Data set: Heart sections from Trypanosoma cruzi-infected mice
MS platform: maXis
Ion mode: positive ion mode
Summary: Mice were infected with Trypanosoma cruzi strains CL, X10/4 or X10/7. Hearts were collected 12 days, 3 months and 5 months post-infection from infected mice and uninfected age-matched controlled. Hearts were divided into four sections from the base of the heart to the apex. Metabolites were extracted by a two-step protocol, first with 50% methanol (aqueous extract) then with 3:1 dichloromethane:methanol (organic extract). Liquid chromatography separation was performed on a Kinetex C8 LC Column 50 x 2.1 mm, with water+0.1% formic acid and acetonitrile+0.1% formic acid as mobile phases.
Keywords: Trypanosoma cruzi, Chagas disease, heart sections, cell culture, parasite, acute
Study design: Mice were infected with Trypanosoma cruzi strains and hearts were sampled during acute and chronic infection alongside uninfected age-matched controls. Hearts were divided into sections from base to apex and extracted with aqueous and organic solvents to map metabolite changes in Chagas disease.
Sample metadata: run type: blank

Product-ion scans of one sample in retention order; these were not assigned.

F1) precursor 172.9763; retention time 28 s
84.959:100 85.963:15 86.992:15 102.969:40 104.962:14 105.930:24 109.025:15 117.000:15 122.017:23 132.975:15

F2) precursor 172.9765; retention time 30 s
84.959:100 89.940:10 99.002:15 118.941:15 120.979:14 122.014:12 127.037:10 130.980:22 145.003:10 154.963:11

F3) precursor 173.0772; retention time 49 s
80.049:12 84.959:100 89.939:11 102.971:35 105.933:13 113.034:15 114.965:13 120.980:22 121.972:14 125.984:12

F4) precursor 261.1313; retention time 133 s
84.080:36 85.026:14 91.052:13 92.005:16 107.911:14 113.035:13 134.014:20 147.087:16 175.138:13 261.132:100

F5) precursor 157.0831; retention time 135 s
74.937:57 82.030:87 85.065:81 92.949:43 97.065:98 99.057:79 108.994:51 124.083:83 139.076:66 157.086:100

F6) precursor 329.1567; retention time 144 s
81.069:90 84.079:85 86.092:47 95.084:100 105.043:50 107.050:46 109.062:67 119.087:66 123.054:47 123.080:68

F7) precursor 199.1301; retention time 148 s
86.028:13 95.085:22 111.037:16 143.011:6 149.009:10 153.067:14 183.070:6 183.104:17 199.129:100

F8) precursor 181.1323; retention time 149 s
83.048:62 84.054:9 85.064:19 88.069:9 100.074:6 116.969:6 122.074:7 135.972:7 156.137:100 163.072:6

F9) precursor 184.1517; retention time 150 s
79.055:8 85.064:50 87.065:5 93.070:7 102.091:19 123.079:7 156.137:100 157.141:16 166.086:5 184.152:37

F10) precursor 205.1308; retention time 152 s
81.035:18 82.064:15 100.074:14 115.060:20 119.088:20 121.065:16 164.133:18 178.121:38 189.087:15 205.131:100

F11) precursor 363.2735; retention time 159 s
79.052:7 121.013:12 137.007:36 139.023:7 153.002:29 155.018:43 156.997:17 171.013:100 172.013:18 251.149:9

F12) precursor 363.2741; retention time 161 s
75.025:7 121.012:14 137.008:41 139.025:8 153.002:20 155.018:58 156.995:13 171.013:100 172.012:8 251.150:15

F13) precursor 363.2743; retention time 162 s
84.045:8 121.012:19 137.006:21 153.003:27 155.019:32 156.997:13 171.013:100 172.012:15 172.994:7 363.276:10

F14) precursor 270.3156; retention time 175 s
81.031:7 111.083:10 117.065:7 119.089:8 151.063:12 158.188:20 159.142:8 159.195:18 228.168:7 270.317:100

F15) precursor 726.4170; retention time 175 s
86.096:28 125.000:22 184.072:100 185.074:7

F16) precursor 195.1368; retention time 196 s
79.052:10 81.033:12 84.087:12 95.049:19 106.064:10 107.053:28 108.050:11 135.045:100 137.120:11 147.110:10

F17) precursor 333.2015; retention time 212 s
79.052:9 91.054:100 92.054:10 135.062:11 159.068:7 166.053:11 170.980:8 240.273:7 241.270:11 310.772:9

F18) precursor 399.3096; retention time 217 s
125.131:13 147.115:10 155.109:14 158.111:12 184.075:13 209.081:10 220.161:12 258.754:13 333.314:10 399.304:100

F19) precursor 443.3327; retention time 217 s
81.067:17 84.041:26 84.079:24 86.094:19 91.056:16 100.039:18 161.134:16 181.063:16 209.110:19 443.334:100

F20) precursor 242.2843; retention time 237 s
83.087:7 107.071:5 129.066:8 175.099:7 187.104:6 242.286:100

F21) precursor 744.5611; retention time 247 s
86.096:26 95.084:5 124.999:18 184.073:100 185.077:4

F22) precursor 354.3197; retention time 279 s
75.024:13 79.021:100 79.051:17 117.068:17 129.066:13 133.074:14 147.082:17 177.128:16 210.118:13 234.201:17

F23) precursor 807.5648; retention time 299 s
86.096:19 124.999:15 184.073:100 185.076:5

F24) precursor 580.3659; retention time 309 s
81.069:6 86.096:37 109.097:5 125.000:42 126.042:4 184.072:100 185.076:11 439.349:6 578.518:5 580.361:8

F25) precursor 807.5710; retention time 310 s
86.096:18 124.999:16 184.073:100 185.076:7

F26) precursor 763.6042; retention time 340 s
86.096:21 124.999:21 184.073:100 185.076:9 627.534:6

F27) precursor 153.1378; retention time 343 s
83.058:9 96.078:9 107.059:11 109.053:11 123.081:10 153.136:100

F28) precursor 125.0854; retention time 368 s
81.053:39 83.059:100 84.044:20 85.037:26 97.046:20 105.066:10 125.086:67

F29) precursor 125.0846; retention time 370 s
82.052:81 83.058:93 84.078:100 84.114:26 123.082:90

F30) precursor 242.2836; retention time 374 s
91.054:67 129.045:100 147.035:46 168.053:34 173.107:61 186.052:46

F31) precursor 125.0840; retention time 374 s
79.040:19 83.060:100 84.044:20 84.056:16 98.073:23 106.061:17 125.082:54

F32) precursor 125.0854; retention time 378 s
80.048:26 81.052:22 83.057:62 107.056:27 118.967:19 125.081:100

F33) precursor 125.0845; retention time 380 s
79.020:10 81.051:29 82.053:16 83.061:100 84.043:11 84.063:12 92.039:12 96.066:11

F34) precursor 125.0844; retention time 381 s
81.045:26 81.058:28 83.062:71 84.042:19 84.067:12 96.042:19 97.047:23 107.060:26 125.086:100

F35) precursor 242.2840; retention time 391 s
85.098:11 113.003:6 142.054:7 145.040:22 147.066:10 159.068:6 160.970:5 222.049:9 242.285:100

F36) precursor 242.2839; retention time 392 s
95.018:14 98.066:12 129.045:16 163.129:9 200.119:8 201.094:5 242.287:100

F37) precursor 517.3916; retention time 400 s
180.978:35 194.992:36 197.009:72 198.990:60 213.005:100 214.005:33 214.984:65 229.003:97 232.996:36 247.012:45

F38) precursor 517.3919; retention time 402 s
180.978:27 197.010:100 198.990:73 210.992:28 213.008:61 217.004:27 229.000:69 231.013:25 232.994:38 247.010:42

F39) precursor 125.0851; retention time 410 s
80.047:11 83.060:100 84.046:15 107.061:17 125.082:83

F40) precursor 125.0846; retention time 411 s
79.043:10 80.047:12 81.050:10 83.059:100 84.047:28 88.952:5 107.057:25 123.057:13 125.083:94

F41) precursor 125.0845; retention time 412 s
79.053:12 81.050:10 83.060:100 84.050:23 107.061:33 110.087:7 125.085:69

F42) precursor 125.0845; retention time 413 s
83.059:100 107.060:19 125.083:60

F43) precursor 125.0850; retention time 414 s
81.050:15 83.059:100 84.047:8 96.046:18 97.051:11 107.058:31 108.069:14 109.147:8 123.086:7 125.081:72

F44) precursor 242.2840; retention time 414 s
129.028:9 129.043:9 130.045:6 132.101:8 151.028:7 168.051:3 199.086:8 227.148:11 242.286:100

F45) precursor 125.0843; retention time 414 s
81.055:18 83.059:100 84.042:14 84.059:28 98.874:20 98.982:6 107.058:40 108.043:13 125.085:85

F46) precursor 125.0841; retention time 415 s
80.048:7 81.051:5 83.061:54 84.059:28 84.082:25 97.075:11 107.053:18 109.037:8 109.073:19 125.085:100

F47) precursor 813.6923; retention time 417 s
86.096:15 124.999:12 184.073:100 185.076:5

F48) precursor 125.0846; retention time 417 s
80.059:15 82.067:7 83.060:100 83.911:8 84.042:19 84.058:13 107.059:4 108.054:7 125.086:73

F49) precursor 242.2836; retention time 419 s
79.054:9 105.044:11 113.017:12 127.032:23 129.044:25 147.040:15 213.126:10 216.124:15 242.286:100

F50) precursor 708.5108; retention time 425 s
327.078:67 383.141:64 439.203:76 440.208:23 495.266:100 496.269:28 551.329:44 552.331:23 607.391:52 663.458:35

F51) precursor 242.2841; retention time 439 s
81.068:8 182.162:11 200.204:15 223.157:16 242.287:100

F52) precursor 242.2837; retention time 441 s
85.101:16 109.064:15 119.062:10 129.049:32 131.025:17 146.040:12 147.032:10 160.088:11 169.105:11 242.286:100

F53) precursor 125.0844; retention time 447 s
80.042:9 81.054:7 83.059:100 84.055:23 96.046:5 99.054:5 107.031:9 107.063:19

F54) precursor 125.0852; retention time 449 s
82.052:7 83.061:100 84.053:21 84.081:6 107.060:18

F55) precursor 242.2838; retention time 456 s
95.016:11 111.034:11 120.063:10 131.050:11 134.080:11 200.084:11 207.124:12 225.138:11 226.218:15 242.286:100

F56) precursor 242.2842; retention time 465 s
111.039:5 123.083:7 129.048:13 130.049:5 140.067:8 144.055:4 157.067:9 202.093:9 210.095:8 242.286:100

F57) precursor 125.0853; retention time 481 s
81.049:13 82.066:23 83.060:100 84.055:32 97.074:16 102.061:17 107.060:26 125.084:81

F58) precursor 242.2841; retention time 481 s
81.058:17 113.017:25 124.075:11 130.043:11 131.068:10 199.085:4 242.286:100

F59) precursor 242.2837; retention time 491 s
111.038:24 129.045:100 135.068:42 141.126:35 161.107:21 187.098:22 189.113:22 194.809:32 199.222:28 223.161:53

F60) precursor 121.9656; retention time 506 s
83.059:100 95.047:8 96.043:20 119.058:7 120.083:13 121.969:26

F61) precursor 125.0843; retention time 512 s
83.059:100 84.080:5 97.077:10 100.945:4 107.056:9 125.085:40

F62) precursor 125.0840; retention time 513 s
83.059:100 84.050:6 84.064:10 107.059:31 125.084:72

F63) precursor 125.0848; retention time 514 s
80.044:7 83.059:100 84.042:12 84.063:27 84.084:7 107.058:14 125.084:78

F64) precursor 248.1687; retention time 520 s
83.060:6 109.074:5 119.068:5 124.087:100 148.085:14 165.114:11 206.099:6

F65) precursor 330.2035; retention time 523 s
83.059:67 107.060:21 124.087:100 148.088:36 149.088:11 165.111:62 191.098:12 206.140:11 208.128:14 225.109:11

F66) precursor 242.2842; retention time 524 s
91.055:8 105.041:8 121.038:9 130.062:6 147.038:6 149.081:6 159.057:6 184.113:6 198.122:9 242.286:100

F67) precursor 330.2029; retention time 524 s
83.059:47 84.046:24 107.060:48 124.083:83 125.087:18 148.088:100 165.111:43 166.100:28 189.115:25 271.078:18

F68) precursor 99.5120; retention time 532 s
74.937:11 76.993:24 84.940:15 88.002:100 97.010:79

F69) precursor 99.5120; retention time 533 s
74.936:5 97.009:100

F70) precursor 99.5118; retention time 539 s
74.935:11 88.007:13 97.009:100 98.004:12

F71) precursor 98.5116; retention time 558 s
84.002:21 86.006:16 87.004:100 89.955:25 90.943:23 93.008:38 96.008:83 96.079:6

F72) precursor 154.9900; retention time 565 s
84.043:16 90.947:100 93.068:21 102.971:18 108.955:26 113.966:28 115.016:15 131.971:31 136.952:19 149.013:15
